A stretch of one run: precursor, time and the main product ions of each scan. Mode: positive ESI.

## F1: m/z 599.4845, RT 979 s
peak 303.0015 121;
peak 317.1692 178;
peak 371.0869 230;
peak 379.0692 117;
peak 433.2047 646;
peak 445.6668 112;
peak 467.2367 160;
peak 493.1708 178;
peak 511.1758 174;
peak 537.2234 124;
peak 553.3131 319;
peak 555.2367 1000;
peak 556.1265 114;
peak 581.3165 224;
peak 583.1164 131;
peak 595.3733 208;
peak 596.3125 143;
peak 597.3337 332

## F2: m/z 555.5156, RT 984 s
peak 270.2857 464;
peak 272.2106 418;
peak 327.1455 920;
peak 343.1330 357;
peak 369.6982 513;
peak 371.1616 607;
peak 381.3634 313;
peak 387.0801 309;
peak 405.2854 459;
peak 441.2406 320;
peak 449.1331 311;
peak 467.2192 690;
peak 511.1707 848;
peak 512.2435 302;
peak 536.4645 759;
peak 537.2097 1000;
peak 537.5611 994;
peak 539.3025 436

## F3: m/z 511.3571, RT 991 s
peak 256.2344 518;
peak 283.0504 663;
peak 283.3102 234;
peak 327.1258 555;
peak 343.1183 885;
peak 369.7315 424;
peak 371.0829 337;
peak 423.1881 392;
peak 424.9581 309;
peak 465.2916 511;
peak 467.2789 1000;
peak 490.2401 219;
peak 491.3044 240;
peak 492.3339 233;
peak 493.2772 713;
peak 493.4531 352;
peak 494.3582 385;
peak 495.2842 606

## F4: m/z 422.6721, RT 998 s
peak 134.0823 105;
peak 148.0920 123;
peak 195.1189 21;
peak 296.1819 44;
peak 322.2091 85;
peak 323.2543 39;
peak 336.2355 1000;
peak 337.2259 316;
peak 338.2821 41;
peak 350.2424 115;
peak 351.2775 56

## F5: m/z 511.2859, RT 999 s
peak 224.9281 141;
peak 239.1153 217;
peak 256.2382 171;
peak 283.1107 1000;
peak 310.1799 167;
peak 327.1964 983;
peak 328.1784 199;
peak 343.1058 611;
peak 343.7299 159;
peak 371.0940 262;
peak 373.2012 157;
peak 383.2093 152;
peak 449.1700 150;
peak 465.7956 219;
peak 467.1495 673;
peak 493.2777 487;
peak 494.2072 243;
peak 495.3332 557

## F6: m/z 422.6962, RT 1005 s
peak 134.0818 104;
peak 148.1136 124;
peak 149.0739 23;
peak 162.0829 41;
peak 195.0567 38;
peak 296.2852 34;
peak 322.2523 113;
peak 336.2483 1000;
peak 337.2561 315;
peak 338.2418 41;
peak 350.2412 118;
peak 351.2559 65;
peak 352.2685 24;
peak 364.2982 41;
peak 365.1602 24;
peak 377.2903 26

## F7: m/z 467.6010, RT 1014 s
peak 191.1120 218;
peak 239.0961 649;
peak 259.0531 598;
peak 283.0989 1000;
peak 311.0973 331;
peak 328.0779 222;
peak 383.1464 268;
peak 409.2780 338;
peak 421.3141 971;
peak 423.1991 670;
peak 423.8992 219;
peak 425.1065 236;
peak 426.3110 306;
peak 449.1451 359;
peak 450.1174 243;
peak 451.0124 296;
peak 451.1984 333;
peak 452.3333 261

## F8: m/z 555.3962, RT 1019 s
peak 298.1784 404;
peak 310.1783 203;
peak 311.2658 231;
peak 313.2458 264;
peak 326.0895 204;
peak 327.2121 399;
peak 347.1038 460;
peak 356.1467 210;
peak 371.1646 310;
peak 372.0883 251;
peak 386.8172 284;
peak 449.3718 208;
peak 471.4883 245;
peak 494.2398 299;
peak 511.1650 804;
peak 536.3895 1000;
peak 537.4366 648;
peak 544.7405 203

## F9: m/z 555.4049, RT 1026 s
peak 222.0955 176;
peak 270.3040 192;
peak 311.1361 194;
peak 327.0988 470;
peak 371.1479 725;
peak 385.7162 321;
peak 387.1684 186;
peak 423.2050 235;
peak 449.1297 276;
peak 491.5417 238;
peak 509.3251 251;
peak 511.2017 1000;
peak 524.6194 256;
peak 535.2633 173;
peak 536.3607 437;
peak 537.4161 355;
peak 538.4875 777;
peak 539.3688 391

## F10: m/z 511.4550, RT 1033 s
peak 214.9898 178;
peak 256.1663 282;
peak 283.1825 961;
peak 302.9953 208;
peak 327.1811 270;
peak 343.0795 1000;
peak 343.7847 343;
peak 344.8530 247;
peak 358.7724 201;
peak 371.0935 191;
peak 426.8390 227;
peak 442.0601 208;
peak 465.3512 458;
peak 467.2649 857;
peak 468.2767 223;
peak 493.2474 391;
peak 495.0505 193;
peak 495.2687 736

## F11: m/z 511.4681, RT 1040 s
peak 256.2599 198;
peak 271.9700 241;
peak 283.1348 404;
peak 284.1136 200;
peak 309.0169 205;
peak 324.2963 230;
peak 327.1710 625;
peak 343.0529 1000;
peak 344.1010 303;
peak 371.1154 219;
peak 428.1236 305;
peak 449.2357 255;
peak 467.2643 219;
peak 468.1029 222;
peak 493.1394 242;
peak 493.3467 208;
peak 494.3592 189;
peak 495.1492 248

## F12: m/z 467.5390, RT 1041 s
peak 215.2390 162;
peak 237.0498 164;
peak 239.1059 435;
peak 242.9083 161;
peak 259.0471 233;
peak 283.1353 1000;
peak 311.0762 274;
peak 315.9595 203;
peak 337.0247 183;
peak 354.9936 303;
peak 380.1334 183;
peak 421.3643 247;
peak 422.1832 295;
peak 423.1458 291;
peak 446.8818 177;
peak 448.2465 156;
peak 449.1030 319;
peak 451.2330 475

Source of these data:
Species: Fungi
Instrument: amaZon X
Preparation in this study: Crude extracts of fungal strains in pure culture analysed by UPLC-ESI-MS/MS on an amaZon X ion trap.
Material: crude extract of pure fungal culture
Method: UPLC-ESI-MS/MS, amaZon X
Setting: root endosphere isolate
Project: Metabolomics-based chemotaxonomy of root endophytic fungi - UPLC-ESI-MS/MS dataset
